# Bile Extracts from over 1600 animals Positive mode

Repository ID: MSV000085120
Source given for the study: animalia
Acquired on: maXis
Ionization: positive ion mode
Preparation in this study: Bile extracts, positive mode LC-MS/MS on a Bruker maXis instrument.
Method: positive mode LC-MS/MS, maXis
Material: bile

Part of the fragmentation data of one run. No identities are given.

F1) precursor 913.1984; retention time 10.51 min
[
135.0005:5
158.9668:17
163.0331:5
200.9529:17
216.9243:7
226.9510:79
270.9779:5
294.9390:5
301.1620:4
302.1347:6
336.9238:8
362.9260:10
420.8962:8
430.8970:7
437.1820:6
532.8693:4
556.8466:5
574.8717:5
582.3091:7
608.8865:5
725.5679:5
913.1985:100
]

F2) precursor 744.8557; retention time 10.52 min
[
135.0056:17
158.9663:12
174.9585:4
200.9531:100
201.9501:3
216.9188:6
226.9189:4
226.9535:26
265.9625:4
268.9336:6
268.9610:5
270.9746:39
277.0045:4
299.0507:4
336.9230:26
404.9201:10
406.9367:4
430.9199:4
472.9094:4
610.8884:4
678.5870:5
742.5932:5
]

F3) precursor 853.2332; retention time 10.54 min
[
158.9717:4
200.9530:8
226.9535:41
243.9354:5
244.9835:4
270.9737:6
336.9420:5
362.9353:9
378.9115:5
430.9220:5
447.9033:4
582.3222:8
849.2028:5
849.2541:6
850.2514:14
850.6246:5
850.6891:3
851.2001:8
851.2513:12
851.5563:4
851.6956:4
853.2339:100
]

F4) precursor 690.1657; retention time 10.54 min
[
158.9649:21
200.9529:27
216.9204:79
226.9521:98
240.0931:10
270.9830:10
286.0130:9
299.0421:7
319.1696:8
336.9278:11
352.8975:7
356.0544:7
357.0257:15
357.0795:9
360.0247:9
361.0284:11
362.9141:10
420.8940:9
431.0842:10
686.4279:14
687.4351:17
690.1594:100
]

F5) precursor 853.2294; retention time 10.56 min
[
158.9675:13
216.9252:9
226.9522:45
243.9380:7
310.9183:6
311.9335:5
336.9231:7
362.9171:11
378.9115:10
430.9171:6
447.8963:7
515.8930:8
582.3207:11
583.3210:5
651.2952:5
849.2123:7
849.2433:8
850.2337:8
850.6274:9
850.6834:6
851.2427:11
853.2289:100
]

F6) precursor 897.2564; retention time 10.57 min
[
135.0021:8
158.9606:16
200.9503:28
216.9241:45
218.9214:10
226.9165:13
226.9532:100
270.9759:14
294.9418:17
301.1308:8
315.0047:6
336.9274:9
352.8847:15
362.9294:22
420.8803:26
422.8576:6
430.9128:14
472.8795:8
488.8679:11
498.9131:20
895.1859:7
897.2590:47
]

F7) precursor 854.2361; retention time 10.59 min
[
158.9614:11
169.9872:12
176.9836:7
200.9307:10
200.9556:12
216.9285:11
226.9541:100
243.9451:15
270.9818:11
294.9400:12
310.9209:19
311.9317:10
362.9197:18
378.9068:17
430.8980:10
446.9002:11
447.9102:10
448.9359:10
582.3317:21
851.2044:8
851.2593:8
854.2270:64
]

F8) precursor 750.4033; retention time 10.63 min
[
135.0007:6
158.9347:2
158.9606:5
200.9508:3
216.9211:6
226.9498:15
270.9698:7
338.9597:2
693.3328:5
709.0015:2
709.1848:3
709.3792:100
710.3903:50
711.1579:3
711.3821:70
712.3785:24
713.3837:5
750.4072:5
]

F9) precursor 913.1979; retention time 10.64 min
[
135.0080:2
158.9661:2
200.9520:2
216.9217:1
226.9499:11
270.9853:2
286.9971:1
294.9405:2
299.0537:2
355.0673:2
356.0508:1
357.0697:1
359.0303:2
360.0290:1
362.9285:2
371.1249:1
373.0882:1
420.8719:1
430.0925:2
587.5453:3
588.5406:1
913.1968:100
]

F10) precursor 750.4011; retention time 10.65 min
[
135.0022:4
158.9661:5
200.9546:3
216.9229:3
218.9193:2
226.9545:19
244.9861:4
270.9822:10
294.9366:2
362.9186:4
693.3420:4
695.3430:3
709.3830:100
710.3853:47
711.1161:2
711.3785:51
712.3880:18
750.3977:6
]

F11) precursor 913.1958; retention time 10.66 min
[
158.9628:2
167.0566:1
200.9539:2
216.9169:1
223.0604:1
226.9509:7
285.0106:1
298.0725:1
299.0769:1
336.9260:1
355.0674:3
356.0663:2
357.0645:1
359.0339:1
360.0271:1
362.9266:1
372.1009:1
373.0920:1
374.0958:1
430.9120:1
587.5585:1
913.1950:100
]

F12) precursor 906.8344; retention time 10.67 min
[
158.9655:11
200.9557:3
216.9274:3
223.0690:12
226.9543:100
228.9608:5
270.9678:3
286.0244:3
294.9410:9
299.0625:13
355.0692:18
356.0739:3
359.0280:7
362.9238:30
363.9340:4
371.1018:7
373.0474:3
429.0899:7
430.0975:3
430.9188:21
498.8999:5
566.8792:3
]

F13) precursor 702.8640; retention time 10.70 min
[
158.9662:27
184.0751:28
185.0771:3
226.9524:100
227.9489:4
294.9374:6
362.9236:7
430.9119:3
]

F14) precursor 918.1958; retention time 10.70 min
[
158.9627:3
200.9538:3
226.9523:8
362.9301:2
430.9109:2
914.0397:2
914.1976:45
915.1926:100
916.0584:7
916.1955:73
918.1887:21
]

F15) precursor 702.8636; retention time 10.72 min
[
158.9661:18
184.0755:33
185.0780:3
226.8801:2
226.9514:100
294.9412:7
362.9208:8
]

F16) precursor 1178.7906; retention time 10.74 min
[
107.9749:8
135.0034:9
158.9561:16
226.9538:100
244.9873:6
294.9369:20
362.9207:58
430.8142:6
430.9159:62
498.8965:31
499.9244:7
566.8441:10
566.8911:24
600.8568:6
608.8541:7
634.8599:20
702.8056:6
702.8786:13
770.8508:11
896.8130:6
948.8239:6
1042.7994:6
]

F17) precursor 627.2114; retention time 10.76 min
[
130.9587:6
135.0046:11
158.9652:39
169.9572:5
169.9807:9
176.0567:6
176.9858:5
200.9581:28
216.9227:43
218.9152:22
226.9541:50
227.9158:7
227.9599:6
294.9349:8
301.1395:100
302.1183:7
302.1462:13
311.2995:9
348.9879:8
349.0611:15
583.3007:6
]

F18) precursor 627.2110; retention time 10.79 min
[
102.0959:5
111.0264:5
132.9879:5
150.9339:5
158.9646:31
169.9843:10
176.0662:7
184.9887:6
200.9501:12
216.9188:27
218.9189:13
226.9047:7
226.9521:60
227.9468:6
287.9475:5
294.9381:6
301.0717:9
301.1405:100
302.1461:24
330.9801:6
341.3593:6
349.0618:5
]

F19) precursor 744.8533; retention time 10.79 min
[
135.0083:18
158.9656:13
184.9993:4
200.9532:100
202.9611:7
216.9244:5
226.9515:45
268.9406:7
270.9224:7
270.9787:42
298.0309:4
310.9414:4
336.9269:25
338.9241:4
340.9644:5
404.9120:8
472.9004:4
583.8914:4
]

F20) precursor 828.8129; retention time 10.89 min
[
135.0054:6
158.9697:24
200.9459:11
216.9203:25
218.9064:5
218.9229:6
226.9543:100
227.9578:5
270.9415:6
270.9741:8
284.9013:13
294.9310:9
336.9236:9
352.8889:13
353.9111:5
354.8971:6
359.2078:5
362.9260:12
420.8391:7
420.8908:9
430.9148:6
434.1351:5
]

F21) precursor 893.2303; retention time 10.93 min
[
135.0053:11
158.9631:34
200.9563:14
216.9218:27
226.9517:100
227.9591:6
270.9686:9
276.9393:7
294.9127:6
294.9477:6
347.1818:5
350.9982:8
352.8892:17
362.9013:9
420.8769:13
430.8712:5
430.9090:8
431.9263:6
440.9362:5
488.8808:5
891.2146:8
893.2197:83
]

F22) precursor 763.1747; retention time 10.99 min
[
135.0007:7
158.9646:12
167.0551:10
200.9489:8
216.9231:20
218.9118:8
226.9535:65
239.0958:15
270.9799:7
281.0557:6
294.9244:5
299.0594:19
300.0669:7
301.0598:7
352.8890:7
355.0683:5
359.9912:6
360.0335:10
361.0155:5
362.9250:14
447.0853:6
763.1790:100
]

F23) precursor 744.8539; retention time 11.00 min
[
134.9897:15
135.0034:20
158.9522:9
167.0606:8
176.0629:6
200.9526:100
202.9852:5
216.9228:5
226.9112:12
226.9523:51
227.9601:7
243.9470:7
244.9881:6
268.9556:8
269.9947:5
270.9223:8
270.9785:45
299.0504:10
336.9299:42
362.9223:7
404.9248:10
406.9489:5
]

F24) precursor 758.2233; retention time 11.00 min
[
167.0573:52
200.9554:9
216.9224:12
225.0435:38
226.9546:39
239.0996:57
281.0539:12
299.0595:100
300.0626:28
301.0574:9
341.0149:8
344.9804:14
355.0664:29
357.0694:9
359.0293:50
359.9980:8
360.0295:11
361.0256:12
415.0380:23
416.0293:11
429.0806:19
503.1048:13
]

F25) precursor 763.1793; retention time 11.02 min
[
135.0025:3
158.9656:4
167.0558:8
168.0542:3
200.9507:4
216.9232:5
225.0420:5
226.9538:18
239.0943:7
240.0945:3
299.0599:14
300.0604:8
301.0602:8
355.0735:3
356.0719:3
359.0229:5
360.0260:6
361.0295:6
416.0374:3
417.0352:3
429.0956:3
763.1785:100
]

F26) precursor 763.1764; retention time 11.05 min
[
149.0469:1
167.0572:3
168.0571:1
216.9223:2
225.0426:2
226.9527:4
239.0938:4
240.0981:1
241.0953:1
299.0599:7
300.0595:5
301.0598:5
355.0719:1
356.0646:1
357.0702:1
359.0272:5
360.0275:2
361.0273:3
415.0311:1
416.0298:1
417.0271:2
763.1774:100
]

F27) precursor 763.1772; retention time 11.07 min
[
167.0571:3
168.0581:1
216.9256:1
225.0376:1
226.9503:1
239.0958:2
240.0970:1
281.0509:1
299.0591:5
300.0623:2
301.0598:3
355.0629:1
357.0668:1
359.0247:2
360.0258:2
361.0219:2
415.0355:1
416.0352:1
417.0339:1
431.0816:1
505.1039:1
763.1759:100
]

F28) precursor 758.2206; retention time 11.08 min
[
149.0450:8
167.0566:47
168.0588:7
225.0426:27
226.9514:8
239.0947:47
240.0958:11
281.0506:13
285.0076:7
299.0597:100
300.0598:29
301.0589:13
344.9764:14
355.0686:24
359.0270:55
360.0290:20
361.0251:8
415.0342:27
416.0343:9
429.0877:15
430.0864:7
503.1024:9
]

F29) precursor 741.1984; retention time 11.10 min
[
149.0447:9
158.9653:10
167.0578:44
168.0589:10
200.9523:35
225.0453:27
226.9487:28
239.0938:31
240.0946:8
281.0510:12
285.0069:8
299.0616:100
300.0617:24
301.0554:14
336.9155:11
344.9805:20
355.0745:12
359.0288:41
360.0234:15
361.0316:16
415.0326:16
416.0372:11
]

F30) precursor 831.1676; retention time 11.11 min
[
158.9659:14
200.9534:9
216.9263:18
218.9231:7
226.9530:56
270.9834:6
284.9101:4
294.9381:4
352.8922:4
354.8852:4
362.9186:6
420.8733:8
430.9162:7
474.9444:3
763.1765:100
764.0778:7
764.1799:54
765.1817:55
766.0992:4
766.1847:25
767.1724:10
829.2828:4
]

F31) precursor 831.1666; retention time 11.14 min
[
135.0048:12
158.9666:14
175.0438:5
216.9236:13
218.9253:5
226.9488:61
270.9794:18
294.9435:6
336.9289:6
352.8989:7
362.9242:8
420.8856:15
430.9071:6
556.8632:6
763.0441:6
763.0966:19
763.1766:100
764.1068:24
764.1702:69
765.1792:50
766.1807:21
767.1647:9
]

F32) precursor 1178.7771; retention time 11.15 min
[
158.9674:17
226.9502:100
227.9622:7
270.9728:8
294.9432:15
362.9217:70
430.8532:11
430.9099:71
431.8430:8
431.8997:11
498.8956:28
566.8903:53
567.8886:11
601.1848:7
634.8044:13
634.8834:31
702.8593:28
770.8057:12
770.8583:15
838.8362:12
906.8123:16
974.7672:9
]

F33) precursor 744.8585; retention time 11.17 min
[
135.0027:30
158.9638:15
167.0531:14
200.9533:100
225.0344:8
226.9524:40
239.0870:9
241.0906:7
270.9742:63
299.0570:19
300.0573:13
301.0532:11
336.9256:48
344.9703:10
359.0109:7
359.0363:11
360.0300:10
361.0226:7
404.9223:8
416.0299:8
472.8963:11
474.9216:7
]

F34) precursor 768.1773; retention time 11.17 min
[
158.9640:14
226.9516:100
294.9386:9
362.9225:22
430.9178:9
498.9035:3
764.0678:6
764.1757:32
765.1771:98
766.0485:6
766.1768:68
768.1769:11
]

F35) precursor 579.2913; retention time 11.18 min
[
162.0573:8
169.9877:17
213.0124:5
226.9518:10
240.8974:5
242.9359:5
301.1409:100
302.0804:6
302.1410:23
303.1463:6
309.8817:5
343.0782:6
373.2249:7
480.7548:5
]

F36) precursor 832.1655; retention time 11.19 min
[
135.0060:17
158.9655:23
200.9519:11
216.9302:15
218.9193:8
226.9501:82
243.9422:12
270.9797:17
286.0292:9
352.8938:22
362.8671:8
420.8767:11
430.8877:9
430.9246:10
762.9699:9
763.1842:100
763.9682:8
764.0618:8
764.1862:56
765.1644:49
766.1725:34
767.1536:14
]

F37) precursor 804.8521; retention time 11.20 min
[
158.9633:19
226.9126:10
226.9512:100
227.9589:9
239.0860:9
270.9814:16
294.9409:8
299.0585:30
300.0681:12
301.0633:11
328.9419:6
355.0731:8
359.0430:7
362.8592:7
362.9228:33
364.9323:6
415.0163:6
429.0836:7
430.0954:6
430.9153:26
498.9061:9
504.1223:7
]

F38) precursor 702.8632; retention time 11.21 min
[
158.9658:22
184.0743:16
226.9523:100
227.9567:3
228.9548:3
294.9422:5
362.9283:6
430.9022:3
]

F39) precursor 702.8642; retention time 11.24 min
[
158.9659:24
184.0745:15
226.9515:100
227.9574:5
294.9394:4
362.9289:6
430.9119:3
]

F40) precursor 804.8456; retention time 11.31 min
[
158.9660:4
167.0471:5
226.9540:100
239.1066:6
269.9664:4
270.9825:6
294.9398:11
298.0088:4
299.0631:11
300.0588:5
302.1531:4
336.9318:5
355.0684:4
359.0340:4
362.9236:23
430.9187:20
465.1819:3
498.8460:4
498.9200:4
504.0970:4
634.8852:3
702.8516:4
]

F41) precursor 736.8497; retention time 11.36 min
[
158.9646:30
200.9495:10
216.9251:6
217.0751:4
226.9028:5
226.9509:100
227.9545:4
259.0014:4
269.9645:4
270.9812:8
294.9351:21
298.0204:4
362.8915:6
362.9239:25
395.1362:4
430.9080:16
431.8866:4
532.8396:4
566.8824:5
670.6074:13
671.6017:5
702.8452:4
]

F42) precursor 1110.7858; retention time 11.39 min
[
158.9633:15
226.8977:7
226.9513:84
294.9288:9
298.0187:12
362.9211:60
363.9322:13
430.9115:100
431.8888:8
437.1862:6
494.9926:6
498.8341:7
498.8967:41
500.8893:7
566.8854:39
634.8346:9
634.8834:16
702.7784:7
702.8594:16
770.7648:6
770.8283:11
838.8497:9
]

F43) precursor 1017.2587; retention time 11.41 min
[
135.0017:16
158.9653:28
200.9517:16
226.9513:100
227.9451:13
270.9769:47
301.1406:12
336.9232:22
362.9304:19
404.9048:20
406.8701:9
406.9547:13
430.9138:22
472.9275:15
474.9394:20
498.9074:15
540.8632:8
540.8973:12
542.9248:11
608.8926:13
610.9249:9
1017.2668:49
]

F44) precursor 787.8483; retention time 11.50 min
[
158.9648:26
162.0411:5
174.9098:4
177.0737:6
178.0606:5
200.9564:8
204.0619:5
226.9536:100
243.9004:6
243.9418:21
244.9816:11
269.9947:6
270.9661:8
308.9064:4
312.9619:6
315.0007:6
336.9257:7
392.8723:5
430.9023:9
447.9073:6
450.9944:5
498.8916:5
]

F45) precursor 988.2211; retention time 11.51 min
[
135.0068:2
158.9689:1
226.9515:11
243.9407:2
270.9536:1
270.9777:1
294.9375:2
301.0527:1
355.0522:3
356.0739:2
357.0700:2
358.0750:1
362.9252:4
371.0930:1
373.0718:2
378.9182:2
429.0842:2
430.9142:5
447.8849:1
447.9138:2
852.6931:2
988.2175:100
]

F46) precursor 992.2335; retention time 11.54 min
[
158.9686:3
226.9556:18
243.9440:2
270.9779:3
362.9221:4
430.9202:4
447.9093:3
448.9555:2
498.9012:2
566.8959:3
725.5425:2
987.2137:4
987.9773:2
988.2217:63
989.0042:5
989.2210:100
990.0273:3
990.2230:72
]

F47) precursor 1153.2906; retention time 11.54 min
[
158.9696:8
200.9480:8
226.8908:8
226.9553:68
270.9803:32
294.9427:15
336.9286:8
362.9221:17
404.9509:7
406.9452:13
430.9172:19
472.9080:16
474.9500:21
498.8993:12
542.8582:7
542.9326:15
608.8764:10
678.8770:15
719.8364:9
746.8489:9
1151.2898:57
1153.2783:100
]

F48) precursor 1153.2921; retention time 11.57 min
[
158.9671:5
226.9501:19
270.9460:4
270.9763:11
355.0728:3
362.9214:4
406.9566:4
430.9084:9
472.9022:4
474.9285:10
498.8989:5
540.8696:6
542.9305:7
608.8821:3
610.9042:7
678.9133:4
1150.2556:4
1150.9518:3
1151.0476:6
1151.1201:8
1151.2944:85
1153.2852:100
]

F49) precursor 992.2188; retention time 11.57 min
[
158.9664:9
200.9543:4
226.9077:5
226.9539:39
243.9394:5
270.9678:3
294.9430:5
301.1389:3
311.0047:3
362.9162:7
379.9215:5
430.9017:8
447.8919:6
484.9722:4
987.2244:6
988.0187:3
988.2241:66
989.0683:12
989.2155:100
990.0150:4
990.2200:90
992.2069:20
]

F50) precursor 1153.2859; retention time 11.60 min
[
226.9514:14
270.9744:4
294.9386:2
362.9327:2
430.0824:2
430.8969:2
430.9211:2
472.9044:2
474.9332:4
540.8926:3
608.8742:3
610.9034:3
702.8796:2
1150.9362:2
1151.2902:90
1153.2797:100
]

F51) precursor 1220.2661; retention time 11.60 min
[
158.9684:12
226.9522:44
430.9129:12
467.1029:25
468.1023:19
474.9365:20
541.1179:100
542.1225:44
543.1214:27
544.1219:27
615.1370:33
616.1425:13
655.1357:15
656.1343:16
657.1452:13
1151.2775:28
1152.2472:30
1152.3007:17
1153.2853:26
1154.2247:12
1154.2892:16
1155.3087:14
]

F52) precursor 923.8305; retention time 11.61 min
[
158.9664:31
200.9590:9
226.9506:100
243.9369:13
270.9715:9
294.9352:18
301.1279:7
310.9985:10
311.9281:9
315.0133:10
336.9186:8
362.9087:23
379.9128:12
430.9146:20
447.8948:9
448.9301:7
515.8729:12
583.8709:8
921.2142:12
921.2675:29
922.1534:8
922.2430:19
]

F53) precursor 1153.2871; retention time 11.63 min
[
158.9653:2
226.9543:10
270.9818:4
294.9361:2
301.1500:2
336.9260:2
355.0667:2
356.0708:2
357.0653:2
362.9225:5
404.9050:2
430.9191:4
472.9019:2
474.9325:3
540.8976:2
610.9097:3
678.9046:2
812.8420:2
814.8470:3
1151.1321:9
1151.2816:83
1153.2866:100
]

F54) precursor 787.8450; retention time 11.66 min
[
107.9705:7
158.9608:22
176.0242:7
176.0681:7
200.9514:16
226.8787:7
226.9139:13
226.9516:100
243.9362:16
244.9668:13
270.9633:9
280.9672:6
309.9997:10
312.0409:8
362.9147:10
379.9030:7
380.8843:6
380.9243:7
430.9025:8
447.8983:12
448.9509:6
582.3164:12
]

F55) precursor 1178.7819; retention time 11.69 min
[
158.9619:12
226.9507:100
227.9494:10
270.9490:6
294.9351:11
343.8524:5
362.9316:46
363.9419:7
430.7813:6
430.9041:65
431.9229:11
498.8503:11
498.9089:38
540.8942:6
566.7959:6
566.8938:40
634.7854:10
634.8726:40
702.8636:19
703.8456:9
770.8451:15
838.8306:15
]

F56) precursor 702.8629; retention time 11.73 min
[
158.9662:21
184.0751:14
226.8992:3
226.9523:100
227.9545:5
294.9353:4
362.9285:6
430.9049:3
]

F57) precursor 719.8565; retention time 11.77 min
[
135.0032:6
158.9620:27
176.0691:8
200.9432:7
221.1141:5
226.9498:100
243.9437:18
244.9729:7
270.9817:6
294.9266:14
312.0293:10
312.9756:4
313.0319:5
362.9211:4
379.9156:4
423.0016:4
430.9121:5
437.1978:5
447.9266:5
498.8925:4
583.3385:4
587.5402:5
]

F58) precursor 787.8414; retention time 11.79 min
[
135.0012:14
158.9639:20
174.9401:5
176.0337:6
176.0663:13
200.9531:15
226.9505:100
227.9446:7
243.9262:19
244.9738:13
294.9262:5
299.1133:5
311.0109:7
311.9208:6
315.0049:9
362.8708:5
362.9368:11
369.1877:5
379.9292:10
430.9085:7
447.8935:7
582.3318:6
]

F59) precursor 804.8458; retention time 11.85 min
[
135.0046:5
158.9634:7
226.9517:100
243.9551:3
258.9599:3
270.9744:4
294.9306:9
297.0728:3
297.9957:4
308.9482:3
326.9188:3
362.9278:14
430.8553:3
430.9096:17
431.9278:4
461.9464:3
498.9064:8
566.8940:3
634.8714:5
670.6362:3
]

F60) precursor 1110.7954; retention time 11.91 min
[
158.9576:6
226.9520:100
270.9732:12
294.9353:15
298.0173:7
362.8619:8
362.9258:70
363.9315:7
430.9142:97
431.9068:7
498.8744:28
498.9083:41
566.7766:7
566.8465:13
566.8940:46
634.8760:30
702.7567:7
702.8176:6
702.8704:21
770.8412:8
838.8029:6
906.8155:6
]
